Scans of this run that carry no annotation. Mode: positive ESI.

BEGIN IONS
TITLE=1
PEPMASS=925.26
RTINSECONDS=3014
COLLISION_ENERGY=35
773.99 96
889.59 100
END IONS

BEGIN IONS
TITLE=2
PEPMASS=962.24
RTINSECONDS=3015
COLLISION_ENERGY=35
558.70 34
604.25 100
667.65 46
693.66 50
END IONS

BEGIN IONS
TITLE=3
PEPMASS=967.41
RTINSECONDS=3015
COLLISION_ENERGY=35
709.24 100
744.06 27
890.95 45
END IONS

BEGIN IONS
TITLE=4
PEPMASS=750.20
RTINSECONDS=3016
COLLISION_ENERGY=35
710.74 27
750.56 100
END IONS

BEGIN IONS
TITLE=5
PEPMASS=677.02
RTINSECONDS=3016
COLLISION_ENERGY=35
546.76 100
668.80 64
END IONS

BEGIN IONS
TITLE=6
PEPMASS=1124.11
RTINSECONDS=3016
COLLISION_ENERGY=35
349.79 19
402.62 100
908.47 31
922.56 50
END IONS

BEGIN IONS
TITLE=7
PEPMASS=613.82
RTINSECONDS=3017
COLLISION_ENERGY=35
501.39 12
537.12 100
570.62 31
574.95 29
578.11 22
596.38 34
613.43 36
END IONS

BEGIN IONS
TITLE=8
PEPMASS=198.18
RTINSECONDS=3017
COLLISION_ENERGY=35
68.88 34
78.85 54
80.94 49
83.00 100
86.13 14
93.11 14
94.94 53
96.93 66
99.92 17
107.13 43
109.06 18
110.09 13
111.06 46
121.09 54
125.06 31
128.06 39
135.16 9
139.08 14
157.06 14
161.05 13
163.10 38
180.03 66
END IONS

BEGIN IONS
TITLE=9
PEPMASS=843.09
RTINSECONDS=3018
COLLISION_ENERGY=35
672.18 81
774.85 32
834.49 100
END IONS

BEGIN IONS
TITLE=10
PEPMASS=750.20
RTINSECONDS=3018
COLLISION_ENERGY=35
287.99 17
462.24 24
569.98 100
575.57 39
620.89 19
END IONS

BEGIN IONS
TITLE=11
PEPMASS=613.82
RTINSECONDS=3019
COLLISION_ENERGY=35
411.18 53
433.75 95
455.17 36
519.28 47
520.15 100
END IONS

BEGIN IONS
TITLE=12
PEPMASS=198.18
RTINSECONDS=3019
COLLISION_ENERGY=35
68.91 15
83.02 63
85.95 12
94.78 23
97.09 100
106.83 6
110.92 28
114.14 19
121.05 24
124.15 17
128.18 16
135.27 10
142.16 11
157.04 11
163.07 11
169.72 18
177.52 76
END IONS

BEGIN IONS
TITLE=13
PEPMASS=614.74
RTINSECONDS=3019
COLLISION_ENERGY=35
182.43 81
198.49 53
314.03 37
481.21 24
503.48 53
569.77 22
570.39 100
596.13 32
614.93 65
END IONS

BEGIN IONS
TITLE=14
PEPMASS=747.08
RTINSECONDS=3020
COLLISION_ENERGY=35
683.89 100
710.74 14
712.35 25
714.53 16
737.80 55
END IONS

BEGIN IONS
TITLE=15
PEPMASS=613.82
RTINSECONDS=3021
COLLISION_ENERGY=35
360.53 100
451.03 26
505.55 25
562.75 52
566.91 60
567.67 11
577.63 24
594.17 50
605.06 88
END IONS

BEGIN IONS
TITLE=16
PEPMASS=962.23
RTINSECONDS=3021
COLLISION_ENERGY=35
539.49 100
END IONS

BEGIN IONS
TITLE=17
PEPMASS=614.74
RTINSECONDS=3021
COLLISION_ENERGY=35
261.43 29
436.79 100
518.33 33
528.38 49
539.43 73
END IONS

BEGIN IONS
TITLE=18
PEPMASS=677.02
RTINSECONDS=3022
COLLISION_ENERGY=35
422.54 16
624.07 62
651.13 31
659.14 100
668.80 27
676.97 22
END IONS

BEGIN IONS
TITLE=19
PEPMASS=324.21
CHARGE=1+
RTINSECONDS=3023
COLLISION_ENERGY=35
212.12 4
268.17 100
END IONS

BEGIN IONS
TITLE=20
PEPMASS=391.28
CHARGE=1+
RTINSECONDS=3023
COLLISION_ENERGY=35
166.93 10
168.27 7
260.75 7
261.72 13
279.94 22
292.03 12
297.55 57
325.38 100
343.20 36
END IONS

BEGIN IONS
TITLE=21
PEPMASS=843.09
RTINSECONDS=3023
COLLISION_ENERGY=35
605.88 15
629.13 41
815.36 100
834.25 24
843.37 21
END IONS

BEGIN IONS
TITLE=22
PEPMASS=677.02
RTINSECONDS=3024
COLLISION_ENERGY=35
482.36 18
490.05 30
497.36 100
547.15 56
606.90 14
643.21 12
END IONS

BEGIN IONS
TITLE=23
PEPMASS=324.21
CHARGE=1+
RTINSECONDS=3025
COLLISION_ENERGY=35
268.21 100
END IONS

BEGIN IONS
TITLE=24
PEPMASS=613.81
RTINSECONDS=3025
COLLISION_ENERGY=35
385.46 61
425.23 51
434.80 100
553.43 54
569.90 30
595.40 45
END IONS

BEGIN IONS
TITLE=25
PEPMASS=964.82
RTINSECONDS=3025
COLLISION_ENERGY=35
692.42 26
811.15 25
841.84 74
953.30 100
END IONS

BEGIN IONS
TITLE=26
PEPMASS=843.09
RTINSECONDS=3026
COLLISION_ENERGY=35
566.67 23
788.92 27
794.75 100
803.58 87
END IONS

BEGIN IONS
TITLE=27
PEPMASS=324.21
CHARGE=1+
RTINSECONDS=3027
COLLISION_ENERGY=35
268.22 100
END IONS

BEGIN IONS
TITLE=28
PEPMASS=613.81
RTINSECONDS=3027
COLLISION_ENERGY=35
219.38 76
356.32 24
427.20 25
455.31 21
525.11 68
549.25 47
555.70 52
568.58 62
595.12 100
596.11 94
END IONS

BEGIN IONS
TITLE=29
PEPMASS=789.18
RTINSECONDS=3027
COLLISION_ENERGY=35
480.88 58
702.34 100
744.77 79
END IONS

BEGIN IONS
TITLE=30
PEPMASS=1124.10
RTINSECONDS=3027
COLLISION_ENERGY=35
436.44 81
914.68 100
END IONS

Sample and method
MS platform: LTQ-FT (Thermo Fisher Scientific)
This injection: a blank or control run
Project: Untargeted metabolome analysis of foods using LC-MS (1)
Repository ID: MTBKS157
